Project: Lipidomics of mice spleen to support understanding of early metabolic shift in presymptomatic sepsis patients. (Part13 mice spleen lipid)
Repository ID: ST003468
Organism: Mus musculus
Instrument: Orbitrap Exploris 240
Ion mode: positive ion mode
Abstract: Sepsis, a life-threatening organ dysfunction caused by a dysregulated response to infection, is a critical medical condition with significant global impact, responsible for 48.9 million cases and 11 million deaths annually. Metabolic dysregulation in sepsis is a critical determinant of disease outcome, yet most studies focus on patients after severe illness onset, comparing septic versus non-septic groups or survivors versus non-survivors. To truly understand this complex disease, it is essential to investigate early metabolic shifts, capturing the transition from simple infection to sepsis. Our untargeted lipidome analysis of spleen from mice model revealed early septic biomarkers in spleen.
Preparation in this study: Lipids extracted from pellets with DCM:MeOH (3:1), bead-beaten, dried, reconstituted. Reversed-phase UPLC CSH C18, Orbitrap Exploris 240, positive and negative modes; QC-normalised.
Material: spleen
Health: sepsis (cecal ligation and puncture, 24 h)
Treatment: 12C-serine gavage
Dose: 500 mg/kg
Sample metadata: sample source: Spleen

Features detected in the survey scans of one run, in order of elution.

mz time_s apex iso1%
339.289 826 4.6e5 -
818.193 826 4.5e5 -
665.461 826 4.5e5 -
744.671 826 4.3e5 -
1042.224 826 3.0e5 -
769.596 826 2.8e5 59
828.650 826 2.4e5 -
785.570 826 2.4e5 -
659.501 827 2.0e6 54
945.199 827 1.4e6 86
1133.274 827 1.2e6 -
1132.273 827 1.1e6 -
1243.175 827 9.8e5 26
1195.314 827 7.7e5 -
680.619 827 6.0e5 41
819.192 827 3.8e5 50
667.606 827 2.6e5 -
764.639 827 6.7e5 45
1023.218 827 4.2e5 63
746.326 827 4.1e5 -
603.535 827 3.7e5 -
526.431 827 3.2e5 -
1155.182 827 2.7e5 85
1199.709 827 2.7e5 -
1348.237 827 2.5e5 -
1058.256 828 2.3e6 104
1115.312 828 6.9e5 -
848.718 828 4.8e5 -
1223.328 828 3.4e5 94
1100.299 828 2.8e5 -
1222.331 828 2.6e5 -
1086.281 828 2.5e5 -
1114.310 828 6.0e5 -
1088.283 828 3.1e5 -
1198.140 828 2.9e5 -
304.300 828 2.9e5 -
620.598 829 2.1e6 41
594.582 829 1.9e6 43
642.580 829 1.4e6 48
616.564 829 1.1e6 50
